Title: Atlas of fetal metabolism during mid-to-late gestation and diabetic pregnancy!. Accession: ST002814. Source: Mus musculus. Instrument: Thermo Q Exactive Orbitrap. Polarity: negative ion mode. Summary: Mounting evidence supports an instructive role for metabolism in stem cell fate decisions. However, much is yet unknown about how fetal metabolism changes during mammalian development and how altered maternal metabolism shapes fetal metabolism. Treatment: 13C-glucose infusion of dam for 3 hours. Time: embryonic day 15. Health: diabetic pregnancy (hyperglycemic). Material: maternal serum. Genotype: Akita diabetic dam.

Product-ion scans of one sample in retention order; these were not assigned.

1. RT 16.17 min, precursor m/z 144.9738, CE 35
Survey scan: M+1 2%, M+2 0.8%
56.9943 = 100%
100.9840 = 19%
60.9916 = 14%

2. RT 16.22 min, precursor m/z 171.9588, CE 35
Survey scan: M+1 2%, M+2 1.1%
65.9946 = 100%
154.9456 = 52%
154.9582 = 26%

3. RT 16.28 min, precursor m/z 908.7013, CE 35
188.9383 = 100%
876.3945 = 89%
425.9798 = 82%
737.1443 = 80%
711.9901 = 78%
96.9723 = 71%

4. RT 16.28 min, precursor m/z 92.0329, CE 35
92.0328 = 100%
73.0100 = 21%
56.1852 = 7%
50.5446 = 7%

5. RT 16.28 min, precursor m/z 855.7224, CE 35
394.8608 = 100%
749.8503 = 86%
562.7374 = 83%
463.3379 = 83%
160.9039 = 80%
510.0926 = 78%

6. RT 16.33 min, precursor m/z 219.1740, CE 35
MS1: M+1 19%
219.1742 = 100%
219.1392 = 1%
219.0909 = 1%
219.2198 = 1%
219.2471 = 1%
219.2715 = 1%

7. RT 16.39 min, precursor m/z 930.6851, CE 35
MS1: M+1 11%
718.7584 = 100%
612.7988 = 48%
824.7181 = 30%
188.9381 = 16%
258.1545 = 12%
517.5566 = 12%
801.7188 = 11%
184.1269 = 10%
75.0436 = 9%
82.0452 = 8%

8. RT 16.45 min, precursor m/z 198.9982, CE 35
128.9952 = 100%
68.9942 = 25%
58.9924 = 23%
146.9860 = 12%
60.9917 = 5%
93.9894 = 4%

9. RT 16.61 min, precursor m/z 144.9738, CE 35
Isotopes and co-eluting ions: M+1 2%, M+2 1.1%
56.9943 = 100%
100.9839 = 19%
60.9916 = 15%

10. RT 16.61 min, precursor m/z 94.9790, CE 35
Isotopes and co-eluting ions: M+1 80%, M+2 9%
76.9684 = 100%
94.9790 = 74%

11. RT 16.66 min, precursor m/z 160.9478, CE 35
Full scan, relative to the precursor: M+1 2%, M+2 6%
60.9916 = 100%
72.9682 = 65%
116.9579 = 14%

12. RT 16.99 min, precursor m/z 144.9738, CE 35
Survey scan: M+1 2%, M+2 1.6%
56.9943 = 100%
100.9840 = 20%
60.9916 = 15%

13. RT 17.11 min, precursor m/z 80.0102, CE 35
70.2647 = 100%
50.6580 = 93%
66.5853 = 87%
50.1650 = 81%
53.1373 = 77%
56.9606 = 76%

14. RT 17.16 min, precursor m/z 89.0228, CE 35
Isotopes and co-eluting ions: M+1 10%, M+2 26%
89.0228 = 100%
59.0123 = 4%
71.0124 = 3%
73.0098 = 3%
72.1041 = 3%
78.9886 = 2%

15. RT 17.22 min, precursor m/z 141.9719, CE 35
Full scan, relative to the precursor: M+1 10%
97.9821 = 100%
60.9915 = 65%
56.9942 = 22%
134.9180 = 20%
52.9581 = 17%

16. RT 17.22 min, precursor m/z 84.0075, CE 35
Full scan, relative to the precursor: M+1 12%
69.7871 = 100%
58.5883 = 97%

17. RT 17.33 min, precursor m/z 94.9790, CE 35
76.9684 = 100%
94.9790 = 57%

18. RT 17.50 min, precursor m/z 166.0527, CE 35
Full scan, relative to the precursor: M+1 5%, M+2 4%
166.0527 = 100%
122.9659 = 57%
79.9557 = 33%
140.9765 = 31%
68.9942 = 26%
60.9916 = 21%
56.9944 = 6%
80.9635 = 2%

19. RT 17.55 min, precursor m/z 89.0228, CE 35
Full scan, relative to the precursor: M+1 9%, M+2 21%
89.0228 = 100%
59.0123 = 3%
71.0123 = 3%
73.0099 = 3%
84.0469 = 2%

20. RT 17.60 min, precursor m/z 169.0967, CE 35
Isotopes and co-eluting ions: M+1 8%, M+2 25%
169.0970 = 100%
125.0960 = 18%
142.1222 = 18%
95.8675 = 12%

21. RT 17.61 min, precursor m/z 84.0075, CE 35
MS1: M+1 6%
73.4043 = 100%
52.0016 = 88%

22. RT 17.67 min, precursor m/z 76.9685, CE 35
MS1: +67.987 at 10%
76.9685 = 100%
59.9839 = 2%
65.4978 = 1%
51.8955 = 1%

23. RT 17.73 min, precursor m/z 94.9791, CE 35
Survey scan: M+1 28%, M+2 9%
76.9684 = 100%
94.9790 = 59%

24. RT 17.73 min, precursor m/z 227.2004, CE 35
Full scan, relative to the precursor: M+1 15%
227.2005 = 100%
176.5251 = 4%
108.5103 = 4%
136.5694 = 4%
64.8459 = 3%
63.2352 = 3%
53.8123 = 3%
61.4115 = 3%
53.7225 = 3%
63.3000 = 3%

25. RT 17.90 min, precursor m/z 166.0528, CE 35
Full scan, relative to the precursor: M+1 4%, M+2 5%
166.0527 = 100%
122.9660 = 34%
79.9557 = 33%
68.9942 = 24%
140.9765 = 17%
60.9916 = 11%
56.9945 = 3%
80.9635 = 3%
122.0314 = 2%

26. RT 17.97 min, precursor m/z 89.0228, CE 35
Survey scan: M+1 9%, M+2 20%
89.0229 = 100%
71.0123 = 4%
73.0099 = 3%

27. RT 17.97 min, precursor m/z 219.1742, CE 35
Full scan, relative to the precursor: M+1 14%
219.1742 = 100%
219.0844 = 1%
219.1386 = 1%
219.2524 = 1%
219.2204 = 1%

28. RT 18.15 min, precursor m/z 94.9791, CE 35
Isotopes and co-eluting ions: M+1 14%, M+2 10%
76.9684 = 100%
94.9790 = 63%

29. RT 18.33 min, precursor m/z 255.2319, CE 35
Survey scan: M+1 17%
255.2317 = 100%
236.9071 = 2%

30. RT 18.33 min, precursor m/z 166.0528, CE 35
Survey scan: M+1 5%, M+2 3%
166.0527 = 100%
79.9557 = 38%
122.9659 = 20%
68.9942 = 19%
140.9764 = 10%
60.9916 = 7%
80.9637 = 3%
56.9942 = 2%
